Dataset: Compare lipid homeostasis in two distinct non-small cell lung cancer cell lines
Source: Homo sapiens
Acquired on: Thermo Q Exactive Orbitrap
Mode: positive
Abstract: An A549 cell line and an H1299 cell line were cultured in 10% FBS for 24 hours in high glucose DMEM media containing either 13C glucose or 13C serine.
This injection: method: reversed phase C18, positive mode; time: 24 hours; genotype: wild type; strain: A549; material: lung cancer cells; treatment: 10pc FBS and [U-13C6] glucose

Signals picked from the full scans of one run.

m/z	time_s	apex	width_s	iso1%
769.6739	987	6.3e5	123	-
672.7054	987	2.5e5	8	67
660.6631	988	3.5e5	7	53
708.6839	988	2.7e5	7	50
704.6707	988	2.6e5	8	57
702.6632	988	2.5e5	7	-
700.6554	988	4.6e5	11	40
662.6716	988	2.9e5	8	48
712.6980	988	2.4e5	8	62
792.7074	989	1.2e6	15	50
850.7858	989	8.5e5	36	57
666.5723	989	7.7e5	187	-
797.6632	989	4.9e5	15	54
855.7411	989	4.2e5	34	49
721.5887	989	2.7e5	17	-
666.6851	989	2.6e5	8	-
589.5163	994	3.7e5	9	-
858.6945	994	2.4e5	10	64
584.5610	994	5.4e5	9	46
843.6838	997	3.9e5	27	63
879.7444	997	2.4e5	18	-
827.7098	997	2.4e6	27	57
684.6131	997	1.2e6	13	-
689.5684	997	4.2e5	11	43
874.7259	997	3.2e5	13	51
643.5853	997	2.7e5	106	61
307.2115	999	2.9e5	236	-
321.2273	1000	3.7e5	203	-
1290.3496	1004	2.6e5	23	-
479.4819	1005	4.5e5	9	35
896.7698	1006	1.3e6	20	63
1285.8604	1007	6.6e5	35	174
901.7265	1007	6.1e5	21	-
994.3303	1010	9.8e5	8	89
207.0322	1010	5.7e5	28	-
905.7588	1012	6.3e5	14	75
904.7555	1012	5.3e5	14	-
902.7351	1012	4.2e5	23	-
909.7721	1012	3.8e5	14	-
928.8324	1012	3.7e5	125	83
927.7396	1012	3.2e5	16	69
497.3813	1013	1.2e6	240	-
830.4195	1013	8.9e5	8	45
900.7429	1013	7.0e5	15	-
903.7506	1013	5.6e5	16	-
896.4494	1013	3.5e5	7	49
1795.4870	1015	4.8e5	30	142
1285.3597	1015	2.9e5	31	-
910.7763	1015	2.6e5	16	-
329.1935	1017	5.0e5	232	-
1800.4832	1017	2.4e5	32	-
527.4797	1018	2.8e5	9	44
505.4974	1019	5.3e5	9	40
724.7178	1019	3.6e5	10	51
1794.4857	1020	3.0e5	32	-
901.7429	1020	2.5e5	6	-
780.7075	1022	8.4e5	19	53
785.6619	1022	3.9e5	14	-
768.7073	1022	4.6e5	22	48
397.3105	1024	4.1e5	244	-
810.7545	1025	6.0e5	28	53
367.1097	1025	4.8e5	255	-
815.7095	1026	2.7e5	29	-
818.7233	1027	2.6e5	33	-
932.8649	1030	5.8e5	35	-
878.8175	1032	1.7e6	29	70
883.7730	1032	9.3e5	26	-
907.9058	1032	4.8e5	24	-
893.8600	1032	3.5e5	27	-
891.8534	1032	3.3e5	26	-
895.8660	1032	3.1e5	23	-
901.8861	1032	2.9e5	27	86
899.8795	1032	2.7e5	25	-
889.8458	1032	2.6e5	24	66
937.8195	1032	2.4e5	34	71
905.8992	1033	4.2e5	26	-
903.8922	1033	3.7e5	25	79
933.8680	1033	3.5e5	32	47
909.9119	1034	3.2e5	26	-
908.9072	1035	2.9e5	25	-
911.9185	1035	2.5e5	25	64
906.9018	1036	2.9e5	26	-
854.7293	1037	5.2e5	18	-
848.7706	1037	1.7e6	19	58
268.9982	1037	1.4e6	280	-
884.7761	1037	5.4e5	27	45
360.1496	1037	3.9e5	312	-
919.9463	1037	2.4e5	23	-
910.8549	1038	2.5e5	25	-
853.7259	1039	8.2e5	19	-
1352.3737	1040	2.8e5	13	-
1027.2935	1042	2.5e5	15	104
1128.3169	1042	6.5e5	10	99
1351.3746	1042	2.8e5	13	-
381.0791	1047	4.4e5	26	15
226.9878	1047	3.3e5	37	-
228.9834	1047	2.7e5	41	-
507.0367	1049	2.6e5	6	-
306.8515	1050	9.9e5	6	-
448.7829	1050	3.1e5	3	-
426.8010	1050	4.4e5	4	-
485.0546	1050	3.2e5	6	14
546.7505	1050	3.1e5	4	-
666.6994	1051	2.6e5	5	-
1004.5662	1053	1.2e6	21	-
884.6167	1053	1.0e6	21	-
1244.4659	1053	5.3e5	22	14
1364.4156	1053	3.0e5	7	-
1140.4885	1053	2.6e5	23	-
404.8188	1054	3.1e6	22	-
524.7683	1054	2.5e6	22	-
764.6671	1054	2.0e6	20	-
766.6635	1054	5.8e5	19	-
1020.5389	1054	3.5e5	21	-
744.6813	1054	3.4e5	19	-
862.6345	1054	3.1e5	17	-
984.5815	1054	3.1e5	20	-
644.7175	1054	1.9e6	21	-
284.8695	1054	1.9e6	23	-
742.6851	1054	1.2e6	19	-
758.6557	1054	4.0e5	17	-
646.7135	1054	4.0e5	20	-
406.8137	1054	3.8e5	22	-
638.7075	1054	2.5e5	20	-
977.6291	1055	2.8e5	15	-
584.7428	1055	2.5e5	11	-
239.1058	1055	1.2e6	11	-
982.5845	1055	7.4e5	19	-
998.5549	1055	3.6e5	17	-
660.6911	1055	3.5e5	22	-
624.7316	1055	3.1e5	18	-
1246.4629	1055	2.7e5	24	-
900.5888	1055	2.7e5	20	-
502.7863	1056	1.5e6	19	-
790.5592	1056	1.1e6	11	-
1124.5162	1056	8.9e5	21	-
780.6402	1056	5.1e5	17	-
1006.5631	1056	4.9e5	21	9
540.7426	1056	4.4e5	21	-
526.7635	1056	4.4e5	21	-
1126.5130	1056	4.1e5	21	-
886.6134	1056	3.3e5	21	-
622.7357	1056	1.3e6	18	-
504.7814	1056	2.7e5	19	-
704.6921	1056	2.5e5	12	-
791.5618	1057	5.6e5	11	56
384.8320	1057	2.8e5	17	-
786.6489	1057	2.6e5	32	-
382.8367	1057	2.1e6	18	-
617.7801	1057	3.2e5	12	-
262.8877	1058	2.0e6	17	-
762.5280	1058	3.2e5	11	48
812.5426	1058	2.7e5	14	56
420.7931	1059	4.6e5	18	-
300.8432	1059	2.5e5	17	-
293.0976	1060	2.9e5	15	-
518.7598	1060	2.6e5	14	-
308.0907	1065	1.2e6	20	-
310.0972	1066	3.2e5	19	-
262.0505	1073	3.1e5	19	-
237.0787	1114	4.0e5	11	5
302.0561	1137	5.9e5	90	-
227.0215	1146	2.6e6	90	-
229.0184	1148	3.1e5	89	-
229.0008	1149	3.0e5	90	-
226.0413	1150	1.4e6	89	-
283.0472	1151	1.7e6	87	-
282.0504	1152	2.6e6	87	-
209.0113	1153	1.2e6	88	-
369.3506	1154	3.8e5	92	-
228.0206	1155	3.9e5	89	-
227.0390	1157	1.1e6	89	-
300.0759	1162	2.7e5	86	-
225.0592	1163	2.3e6	90	-
283.0301	1163	4.5e5	89	-
208.0313	1163	2.4e5	86	-
207.0320	1165	1.6e6	87	-
225.0653	1168	2.4e5	89	-
224.0629	1169	3.4e6	89	-
383.3146	1176	5.2e5	92	-
411.3458	1189	4.6e5	92	-
381.0803	1203	4.4e5	1	-
262.9816	1203	4.0e5	2	-
256.9645	1204	1.8e6	6	-
274.9750	1204	1.7e6	7	7
292.9859	1204	3.6e5	8	-
338.9674	1205	4.5e5	10	-
374.9387	1205	3.1e5	5	9
572.4886	1213	2.6e5	18	40
600.5200	1216	3.2e5	18	43
365.1053	1220	1.5e6	6	-
237.0788	1221	4.2e5	6	-
299.0758	1325	9.3e5	2	-
